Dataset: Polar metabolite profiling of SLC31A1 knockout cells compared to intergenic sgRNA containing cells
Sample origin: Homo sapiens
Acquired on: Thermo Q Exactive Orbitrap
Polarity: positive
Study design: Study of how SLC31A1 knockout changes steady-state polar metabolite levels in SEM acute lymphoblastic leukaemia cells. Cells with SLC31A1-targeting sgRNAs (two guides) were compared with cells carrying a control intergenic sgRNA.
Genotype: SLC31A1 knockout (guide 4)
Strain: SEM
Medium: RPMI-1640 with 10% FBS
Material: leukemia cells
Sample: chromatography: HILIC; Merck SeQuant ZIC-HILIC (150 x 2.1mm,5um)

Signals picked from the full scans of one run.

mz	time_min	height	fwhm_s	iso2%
178.071	8.44	1.4e7	13	-
314.053	8.44	2.7e6	7	-
258.097	8.44	2.4e6	36	-
217.082	8.45	5.6e7	10	-
236.076	8.45	4.2e7	8	1
293.097	8.45	1.9e7	10	2
392.118	8.45	1.2e7	14	4
298.093	8.45	4.9e6	13	-
266.087	8.45	4.8e6	9	20
199.071	8.45	4.8e6	23	-
244.081	8.47	1.1e7	21	-
171.113	8.47	8.0e6	108	-
143.045	8.47	6.9e6	9	-
232.081	8.47	6.7e6	51	-
173.056	8.47	4.7e6	25	-
130.050	8.47	3.8e6	28	-
174.076	8.47	3.7e6	30	-
323.012	8.47	3.4e6	10	-
320.097	8.49	1.4e7	11	3
257.113	8.49	2.9e6	14	-
104.071	8.51	5.8e6	79	-
262.092	8.51	4.9e6	59	-
216.087	8.51	4.2e6	25	-
183.076	8.61	8.5e6	11	-
153.066	8.61	5.8e6	10	-
276.107	8.61	4.1e6	15	10
239.139	8.61	2.8e6	32	-
219.097	8.63	2.6e8	10	1
212.095	8.63	1.0e8	20	4
212.055	8.63	2.8e7	9	-
201.087	8.63	2.3e7	11	-
264.107	8.63	6.6e6	33	-
206.102	8.63	5.3e6	14	-
277.103	8.63	3.9e6	11	-
257.065	8.63	3.7e6	9	-
259.092	8.63	3.1e6	18	-
223.092	8.63	3.0e6	14	-
192.087	8.65	8.5e6	14	-
156.029	8.65	6.1e6	26	-
294.118	8.65	3.7e6	16	-
191.066	8.65	3.3e6	24	-
248.076	8.65	3.0e6	25	-
203.055	8.66	3.6e6	9	-
280.102	8.66	2.5e6	32	-
208.081	8.68	2.6e7	25	-
238.092	8.68	2.5e7	10	2
190.071	8.68	2.2e7	24	-
220.081	8.68	1.3e7	17	-
274.092	8.68	5.3e6	13	-
172.060	8.68	5.0e6	30	-
186.040	8.68	3.8e6	32	-
304.102	8.68	3.8e6	32	-
230.066	8.68	3.6e6	13	-
322.113	8.68	2.9e6	65	-
265.103	8.70	5.4e6	13	-
206.066	8.70	2.4e6	9	-
256.081	8.72	1.2e7	10	-
140.034	8.74	2.7e6	14	-
170.045	8.80	2.2e7	13	-
120.066	8.84	1.9e7	13	-
218.113	8.84	1.4e7	21	-
125.076	8.84	1.1e7	11	-
288.107	8.84	2.4e6	23	-
269.113	8.84	2.4e6	13	-
156.077	8.86	1.7e7	13	-
107.065	8.86	2.4e6	11	-
165.088	8.88	3.9e7	10	-
118.079	8.88	7.9e6	8	-
390.059	8.88	7.9e6	21	5
441.162	8.89	1.8e7	11	3
258.110	8.91	3.8e8	11	1
132.076	8.91	7.8e7	11	1
184.073	8.91	3.1e6	13	-
198.040	8.93	2.8e6	13	-
159.076	8.93	2.6e6	13	-
233.077	8.95	8.1e6	13	-
86.060	8.95	6.8e6	11	-
94.062	8.95	3.0e6	5	-
132.066	8.97	1.7e8	11	1
215.066	8.97	2.7e6	15	-
90.055	9.03	2.3e7	9	-
222.097	9.03	2.0e7	11	1
94.062	9.03	8.4e6	8	-
200.055	9.03	6.1e6	11	-
129.066	9.03	5.3e6	11	-
336.089	9.03	4.0e6	24	-
160.060	9.03	3.4e6	9	-
114.055	9.03	2.4e6	15	-
333.086	9.05	3.5e7	21	2
192.087	9.05	1.5e7	14	-
282.118	9.07	1.0e7	25	-
250.092	9.07	9.8e6	17	2
242.066	9.07	3.4e6	14	-
247.092	9.09	2.0e7	11	-
268.102	9.09	1.3e7	15	-
178.071	9.11	9.6e6	10	3
155.045	9.11	8.5e6	10	4
173.056	9.11	3.8e6	13	-
294.118	9.11	2.5e6	16	-
170.058	9.14	3.1e7	6	-
408.113	9.14	3.5e6	16	-
118.086	9.16	7.4e6	22	-
147.076	9.20	5.2e7	3	-
348.070	9.20	3.9e6	10	-
146.092	9.22	2.1e7	9	-
120.065	9.24	5.3e7	10	1
102.055	9.24	5.3e6	6	-
74.060	9.24	4.5e6	10	-
130.050	9.28	2.9e8	6	-
131.053	9.28	1.8e7	10	-
266.087	9.28	5.0e6	15	-
664.115	9.30	7.3e6	12	8
84.044	9.32	1.9e7	8	-
171.076	9.32	1.3e7	13	-
104.107	9.32	3.3e6	5	-
147.076	9.34	2.6e8	12	1
249.108	9.35	1.8e7	20	2
101.071	9.35	6.4e6	13	-
312.092	9.35	2.8e6	26	6
201.051	9.35	2.4e6	10	-
126.022	9.43	1.8e7	12	4
168.029	9.43	2.6e6	14	-
104.107	9.45	2.7e7	7	-
133.061	9.47	1.7e7	9	-
192.087	9.47	1.2e7	23	-
268.102	9.47	9.6e6	21	-
238.092	9.47	4.9e6	24	-
90.055	9.49	1.8e7	7	-
263.087	9.55	6.9e6	12	-
247.045	9.55	2.4e6	10	-
190.071	9.57	1.1e7	9	-
106.050	9.59	1.1e7	16	2
118.086	9.59	1.0e7	25	-
104.071	9.59	9.2e6	13	-
86.060	9.59	2.3e6	10	-
208.081	9.60	4.8e6	18	-
163.079	9.62	6.0e6	7	-
298.113	9.62	5.8e6	18	-
182.045	9.62	3.6e6	14	-
96.044	9.62	3.1e6	13	-
200.055	9.64	3.9e7	12	1
180.087	9.64	2.5e7	14	-
144.066	9.64	1.6e7	14	-
233.077	9.64	5.4e6	10	-
162.076	9.66	9.2e7	13	1
102.055	9.68	5.1e6	24	-
290.098	9.70	5.2e6	9	-
399.144	9.72	1.2e7	12	5
252.108	9.72	3.7e6	13	-
76.039	9.74	4.7e6	9	-
184.006	9.76	2.5e6	6	-
84.044	9.78	1.1e7	6	-
125.000	9.78	9.8e6	5	-
106.050	9.78	9.6e6	7	-
184.009	9.78	3.4e6	16	-
262.050	9.80	5.7e7	18	-
184.066	9.82	1.3e7	13	-
136.060	9.82	8.0e6	6	-
184.139	9.82	4.9e6	15	-
395.160	9.82	2.5e6	13	-
125.000	9.83	1.2e7	6	-
427.105	9.83	3.6e6	10	-
184.073	9.85	1.6e9	15	1
148.060	9.85	1.8e8	11	1
130.050	9.85	8.0e7	13	1
367.139	9.85	4.4e7	9	2
84.044	9.85	1.6e7	8	-
102.055	9.85	1.5e7	14	-
185.071	9.85	4.9e6	16	-
154.074	9.85	3.8e6	11	-
98.984	9.85	2.7e6	16	-
86.096	9.85	2.4e6	10	-
171.076	9.87	2.8e6	15	-
184.080	9.89	7.0e6	17	-
131.118	9.91	4.4e6	21	-
136.060	10.01	4.8e7	12	1
206.055	10.01	6.9e6	26	-
90.055	10.01	4.6e6	14	-
398.081	10.01	2.6e6	15	-
505.069	10.05	3.3e7	12	8
508.072	10.06	4.2e6	12	8
98.984	10.06	2.7e6	6	-
328.123	10.08	5.8e6	17	-
173.021	10.08	3.5e6	9	-
176.055	10.08	3.3e6	9	-
194.066	10.08	2.8e6	14	-
428.036	10.10	5.1e6	12	-
268.102	10.12	3.1e6	17	-
220.081	10.16	6.6e6	37	-
250.092	10.18	1.2e7	12	-
178.071	10.18	4.4e6	14	-
205.082	10.22	1.1e7	10	-
192.087	10.22	6.7e6	35	-
222.097	10.22	3.9e6	29	-
120.066	10.28	1.2e7	21	-
102.055	10.28	4.6e6	52	-
166.071	10.29	2.9e8	18	1
118.086	10.31	6.7e6	7	-
230.066	10.35	3.3e7	16	1
322.113	10.39	2.5e6	53	-
